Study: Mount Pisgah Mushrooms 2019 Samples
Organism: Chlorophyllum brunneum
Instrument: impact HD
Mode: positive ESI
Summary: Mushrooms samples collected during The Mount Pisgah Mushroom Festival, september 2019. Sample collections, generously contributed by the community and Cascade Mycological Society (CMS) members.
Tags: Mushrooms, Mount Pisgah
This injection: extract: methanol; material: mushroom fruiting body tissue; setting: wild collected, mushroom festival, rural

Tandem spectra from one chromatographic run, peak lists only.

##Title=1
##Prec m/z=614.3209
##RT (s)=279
154.9871,110;263.2219,63;283.0061,70;335.0618,45;
337.2632,1000;338.2666,245;439.2159,53

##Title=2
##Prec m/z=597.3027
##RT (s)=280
81.0376,37;95.0550,40;98.9543,51;109.0724,43;
154.9871,165;172.9984,37;261.0214,42;263.2221,73;
335.0635,35;337.2632,1000;338.2664,239

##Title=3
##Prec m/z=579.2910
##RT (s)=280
95.0560,90;98.9549,177;109.0722,91;123.0907,134;
126.0648,182;138.0677,132;154.9870,895;245.2119,174;
263.2208,312;317.0521,100;335.2079,105;337.2624,1000;
338.2670,217;473.1937,278

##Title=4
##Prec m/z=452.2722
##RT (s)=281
121.0737,38;135.0913,32;140.0428,54;154.9872,78;
237.2042,36;280.2499,172;281.2529,36;311.2460,1000;
312.2498,193

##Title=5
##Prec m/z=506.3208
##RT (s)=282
86.0654,47;104.0781,262;124.9725,68;140.0438,31;
184.0531,1000;185.0556,70;323.2455,35;488.3088,64;
506.3203,110

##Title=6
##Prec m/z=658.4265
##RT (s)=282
127.0061,122;185.0770,180;186.0853,467;187.0875,61;
230.0785,1000;231.0818,106;519.3372,46;560.4018,74;
578.4128,381;579.4151,177;614.4347,178;615.4387,79;
622.4032,90;623.4066,44

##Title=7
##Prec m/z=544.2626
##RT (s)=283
120.9395,125;194.9830,173;207.9793,296;337.2632,693;
338.2674,178;377.2583,87;439.2157,253;455.1823,223;
456.1862,74;457.2279,1000;458.2318,286;473.1926,890;
474.1974,212;544.2627,345

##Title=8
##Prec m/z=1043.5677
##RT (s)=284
88.0080,50;106.0209,112;154.9870,86;245.2107,43;
260.0383,59;263.2224,176;337.2635,1000;338.2666,221;
350.2592,86;417.2336,148;504.2685,231;505.2716,60;
522.2796,626;523.2831,167

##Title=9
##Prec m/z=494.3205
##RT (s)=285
86.0649,44;104.0777,241;124.9730,72;184.0524,1000;
185.0550,63;311.2470,44;476.3117,35;494.3194,126

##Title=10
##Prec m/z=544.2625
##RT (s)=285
120.9387,119;194.9827,149;207.9787,250;337.2640,560;
338.2664,141;377.2577,84;439.2167,265;440.2170,63;
455.1832,82;457.2269,1000;458.2300,260;473.1934,306;
474.1966,70;544.2629,306

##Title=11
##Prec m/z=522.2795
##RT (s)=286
88.0076,59;95.0553,41;98.9541,67;106.0211,49;
154.9867,106;172.9991,96;184.0526,1000;185.0557,57;
245.2098,35;263.2225,81;337.2632,682;338.2667,161;
350.2588,83

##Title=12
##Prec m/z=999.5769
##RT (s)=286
184.0522,585;185.0560,31;337.2631,1000;338.2667,220;
478.2876,143;479.2912,40;520.3367,582;521.3405,186;
522.2543,41;522.3445,31;542.3190,53

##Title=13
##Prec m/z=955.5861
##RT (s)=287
184.0523,256;337.2636,1000;338.2670,234;339.2698,35;
478.2884,118;483.2442,48;495.3049,33;520.3365,166;
521.3395,43;542.3186,163;543.3222,46

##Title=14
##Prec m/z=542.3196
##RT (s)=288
86.0648,80;104.0780,44;146.9573,1000;164.9695,38;
184.0524,38;240.0831,41;337.2632,674;338.2667,187;
359.2454,69;483.2438,647;484.2474,193;542.3188,227

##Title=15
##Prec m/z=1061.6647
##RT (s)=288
146.9580,92;184.0530,161;337.2633,54;483.2439,396;
484.2481,102;520.3354,86;542.3192,1000;543.3237,313;
544.3254,63;1061.6630,88

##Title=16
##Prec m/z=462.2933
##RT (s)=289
108.9764,50;126.0050,113;136.9754,59;164.0244,110;
165.0086,110;182.0370,1000;183.0408,64;337.2633,323;
338.2668,83;444.2814,53

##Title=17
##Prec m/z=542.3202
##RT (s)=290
86.0646,134;104.0781,164;146.9573,996;184.0543,103;
234.9815,51;245.2127,51;337.2623,729;338.2662,213;
359.2452,68;455.1818,56;473.1979,90;483.2458,1000;
484.2473,250;542.3170,446

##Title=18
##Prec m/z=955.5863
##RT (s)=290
216.0454,41;263.2225,37;306.2678,50;337.2638,765;
338.2672,167;417.2342,42;460.2776,243;461.2810,65;
478.2886,1000;479.2918,262;480.2950,39

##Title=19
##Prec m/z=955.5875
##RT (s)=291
104.0782,86;184.0534,176;216.0445,65;306.2670,64;
337.2641,1000;338.2668,226;460.2777,232;461.2811,62;
478.2894,832;479.2922,271;483.2446,55;520.3364,361;
521.3427,127;542.3187,109

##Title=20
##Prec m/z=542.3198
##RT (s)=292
86.0649,52;104.0780,378;146.9577,203;337.2634,126;
483.2445,1000;484.2481,283;485.2505,44;502.3264,35;
542.3195,143

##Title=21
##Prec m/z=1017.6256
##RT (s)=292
104.0779,85;184.0529,162;502.3267,45;520.3376,1000;
521.3410,279;522.3433,53

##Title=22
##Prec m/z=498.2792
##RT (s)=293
88.0079,79;95.0552,33;98.9545,75;154.9870,173;
172.9993,94;239.2210,43;313.2621,1000;314.2657,214;
326.2580,113;393.2326,32;495.3045,226;496.3072,115

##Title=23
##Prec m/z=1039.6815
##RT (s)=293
104.0778,160;184.0525,232;483.2441,54;502.3246,50;
520.3370,1000;521.3407,282;522.3433,45;542.3196,190;
543.3220,60;1039.6793,89

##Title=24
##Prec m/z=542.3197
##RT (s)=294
86.0648,49;104.0779,325;146.9575,182;337.2633,126;
338.2688,32;483.2442,1000;484.2478,284;485.2492,41;
499.2385,33;542.3195,128

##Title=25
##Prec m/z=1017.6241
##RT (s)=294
104.0782,245;184.0520,244;313.2673,41;391.2173,36;
483.2446,156;484.2510,36;502.3272,42;520.2625,42;
520.3367,1000;521.3406,280;522.3432,41;542.3194,473;
543.3226,96;562.3527,62

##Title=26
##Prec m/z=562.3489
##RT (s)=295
86.0653,42;104.0778,275;124.9731,50;184.0527,1000;
185.0560,67;544.3376,55;562.3476,223

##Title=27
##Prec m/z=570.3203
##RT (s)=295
75.9884,380;130.0236,463;142.0075,279;161.9993,721;
170.0050,223;179.0271,1000;233.0418,383;245.0437,231;
263.2217,352;308.0803,297;338.2410,684;339.2433,236;
366.2364,368;423.2603,675

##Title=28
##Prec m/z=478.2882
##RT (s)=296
95.0544,73;107.0562,49;140.9702,48;168.0579,117;
184.0502,127;185.0764,49;196.9983,71;261.1145,71;
263.2186,46;306.2684,126;307.2759,54;337.2639,1000;
338.2666,229;475.2933,83

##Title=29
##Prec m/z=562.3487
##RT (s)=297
86.0658,42;104.0788,132;140.0437,57;155.0559,57;
184.0526,1000;185.0549,86;313.2609,68;337.2625,42;
379.2765,58;461.1956,108;473.1965,54;475.2025,55;
559.4600,77;562.3480,231

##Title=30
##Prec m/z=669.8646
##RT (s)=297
184.0525,1000;185.0766,79;186.0856,363;230.0789,425;
234.0325,126;274.0266,87;275.0239,108;276.0260,97;
277.0195,109;278.0272,138;319.2126,83;337.2636,68;
341.1976,84;375.2070,102

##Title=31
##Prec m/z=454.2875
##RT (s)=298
95.0553,36;109.0727,36;154.9868,60;239.2208,33;
282.2656,173;283.2694,38;313.2619,1000;314.2652,223;
337.2631,183;338.2649,39

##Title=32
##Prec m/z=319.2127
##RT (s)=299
81.0375,179;107.0586,91;109.0349,82;109.0731,141;
110.9470,219;111.0530,106;121.0732,82;123.0531,510;
131.0611,120;135.0542,100;179.1223,1000;265.1657,171;
317.1673,188;319.2139,800

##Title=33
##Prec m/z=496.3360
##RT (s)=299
86.0650,49;104.0778,238;124.9731,61;184.0526,1000;
185.0560,66;313.2624,46;478.3246,47;496.3357,168

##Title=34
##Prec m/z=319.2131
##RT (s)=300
95.0566,76;109.0364,73;123.0540,457;127.0058,54;
135.0549,107;137.0703,51;177.1073,52;179.1219,1000;
180.1238,66;193.1397,64;248.0896,60;265.1672,250;
303.2184,55;319.2094,82

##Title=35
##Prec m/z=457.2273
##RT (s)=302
81.0382,48;95.0549,58;120.9383,107;128.0449,49;
173.0706,55;176.9711,51;194.9828,326;337.2635,521;
338.2677,134;339.2698,48;359.2460,54;377.2575,146;
439.2142,143;457.2270,1000

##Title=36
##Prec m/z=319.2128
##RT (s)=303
95.0549,56;109.0366,109;123.0537,435;135.0556,118;
137.0707,39;147.0932,35;149.0721,42;177.1060,33;
179.1224,1000;180.1242,81;265.1645,275;303.2189,54;
317.1640,31;319.2133,290

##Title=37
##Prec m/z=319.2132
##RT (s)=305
95.0548,37;109.0365,81;123.0534,491;135.0547,65;
137.0701,44;179.1216,1000;180.1252,64;265.1650,411;
266.1696,38;303.2193,57

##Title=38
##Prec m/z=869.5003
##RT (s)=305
98.9545,64;151.1238,31;154.9868,448;172.9989,135;
245.2105,199;246.2155,35;263.2219,570;264.2256,130;
337.2634,1000;338.2669,201;339.2716,34;417.2325,129

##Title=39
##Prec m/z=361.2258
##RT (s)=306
105.0044,55;105.0397,39;134.0703,34;147.0552,39;
164.1220,83;264.2564,60;265.1685,118;282.2677,58;
320.2497,216;321.2307,43;343.2137,1000;344.2185,174;
359.1812,54;361.2258,67

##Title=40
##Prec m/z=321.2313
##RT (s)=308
95.0556,36;109.0361,70;123.0535,431;124.0558,30;
135.0551,43;179.1219,1000;180.1239,80;193.1385,35;
265.1647,262;266.1695,42;303.2165,40;321.2315,258

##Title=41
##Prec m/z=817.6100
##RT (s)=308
101.0412,67;129.0394,571;130.0238,1000;131.0278,62;
147.0520,760;245.2101,83;263.2223,344;264.2250,67;
377.2232,54;391.2856,70;392.2721,131;409.2985,705;
410.3020,202;431.2826,106

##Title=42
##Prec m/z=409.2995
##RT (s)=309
81.0374,43;83.0285,83;84.0126,272;95.0551,60;
101.0410,54;109.0725,33;129.0396,180;130.0238,1000;
131.0274,64;147.0520,228

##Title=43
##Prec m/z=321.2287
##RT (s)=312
83.0542,148;95.0545,104;107.0563,108;109.0357,127;
109.0719,97;111.0891,90;121.0712,91;123.0539,414;
161.1099,93;175.1277,103;179.1217,1000;265.1647,317;
303.2177,93;321.2310,594

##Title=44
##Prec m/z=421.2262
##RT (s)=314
81.0396,23;95.0557,28;109.0731,29;141.0635,56;
144.0406,35;146.9573,543;203.0246,125;221.0365,344;
222.0388,35;249.1471,26;319.1889,28;321.1318,621;
322.1349,109;421.2248,1000

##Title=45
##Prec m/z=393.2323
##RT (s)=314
83.0525,34;85.0702,46;95.0553,147;98.9546,421;
109.0729,62;154.9869,1000;155.9899,61

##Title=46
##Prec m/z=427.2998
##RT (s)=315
81.0370,88;95.0548,90;98.9544,187;109.0741,61;
130.0253,84;138.0668,63;147.0529,154;154.9867,665;
157.0773,69;171.0956,72;172.9998,91;239.2193,81;
313.2622,1000;314.2639,234

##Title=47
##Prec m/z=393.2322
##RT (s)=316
81.0373,78;98.9543,457;109.0729,91;123.0892,80;
133.0726,72;134.0190,107;147.0923,70;154.9867,1000;
179.1241,129;249.1546,69;335.2489,264;337.1953,120;
351.1773,83;391.2317,85

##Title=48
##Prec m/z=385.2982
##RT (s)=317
83.0279,57;84.0128,293;101.0410,54;129.0390,140;
130.0236,1000;131.0266,86;147.0517,209;256.2481,128

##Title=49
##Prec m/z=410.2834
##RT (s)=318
84.0126,496;95.0544,91;98.9545,142;102.0261,310;
109.0741,56;121.0726,55;130.0239,1000;131.0276,83;
138.0641,70;148.0355,762;149.0405,61;154.9870,213;
157.0787,58;313.2614,151

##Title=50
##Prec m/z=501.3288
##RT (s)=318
84.0128,268;95.0549,54;110.0317,813;111.0350,55;
130.0239,1000;131.0272,52;175.0653,234;176.0493,534;
177.0527,68;193.0767,187;221.0741,570;222.0594,366;
239.0860,284;263.2218,56

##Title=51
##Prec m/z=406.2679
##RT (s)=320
108.0139,18;136.0475,50;164.0817,28;192.1154,67;
204.1170,18;218.1352,17;258.1679,35;286.2008,34;
315.2418,33;342.2664,459;343.2704,108;391.2433,61;
392.2495,19;406.2679,1000

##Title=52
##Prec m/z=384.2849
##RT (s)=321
105.0078,207;122.0360,62;320.2832,1000;321.2866,216

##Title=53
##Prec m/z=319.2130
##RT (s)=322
85.0324,35;95.0289,35;105.0415,41;109.0368,72;
109.0730,50;123.0549,262;123.0908,43;135.0549,81;
149.0697,46;177.1068,35;179.1220,414;180.1225,40;
265.1649,121;319.2130,1000

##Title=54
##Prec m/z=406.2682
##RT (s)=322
95.0553,78;130.0231,337;133.0396,231;145.0741,87;
169.0775,98;192.1169,94;199.0898,72;265.1417,126;
319.2072,79;341.1935,127;342.2690,440;343.2693,109;
389.2904,75;406.2673,1000

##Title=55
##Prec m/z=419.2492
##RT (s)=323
68.9998,257;83.0167,129;95.0553,353;98.9547,611;
105.0394,134;109.0725,175;111.0162,212;121.0742,146;
123.0910,132;129.0283,536;135.0930,132;147.0401,304;
154.9872,1000;165.0535,164

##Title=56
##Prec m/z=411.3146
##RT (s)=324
83.0280,39;84.0126,243;95.0542,32;101.0429,56;
109.0725,39;121.0764,40;129.0396,218;130.0238,1000;
131.0272,88;135.0898,51;147.0518,270;247.2230,32;
265.2369,61

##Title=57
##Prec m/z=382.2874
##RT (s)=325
74.0267,286;81.0375,126;93.0396,42;95.0554,126;
102.0252,653;103.0283,45;105.0408,109;109.0728,128;
120.0381,1000;121.0740,40;133.0755,43;135.0926,48;
147.0926,46;263.2199,39

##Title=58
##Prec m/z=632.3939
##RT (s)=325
95.0539,44;109.0727,183;155.0828,133;173.0954,44;
229.1270,38;263.2236,48;306.2664,48;337.2645,38;
352.1411,36;491.3693,1000;492.3729,371;493.3760,52;
614.3779,33

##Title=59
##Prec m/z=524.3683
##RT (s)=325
86.0655,42;104.0778,223;124.9736,49;184.0526,1000;
185.0562,70;341.2961,45;506.3567,54;524.3688,171

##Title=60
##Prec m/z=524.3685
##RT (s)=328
86.0646,90;104.0784,223;105.0812,51;124.9731,35;
130.0258,120;147.0511,80;154.9881,41;173.0017,65;
184.0522,1000;185.0556,102;263.2245,34;337.2636,305;
338.2700,41;524.3652,102
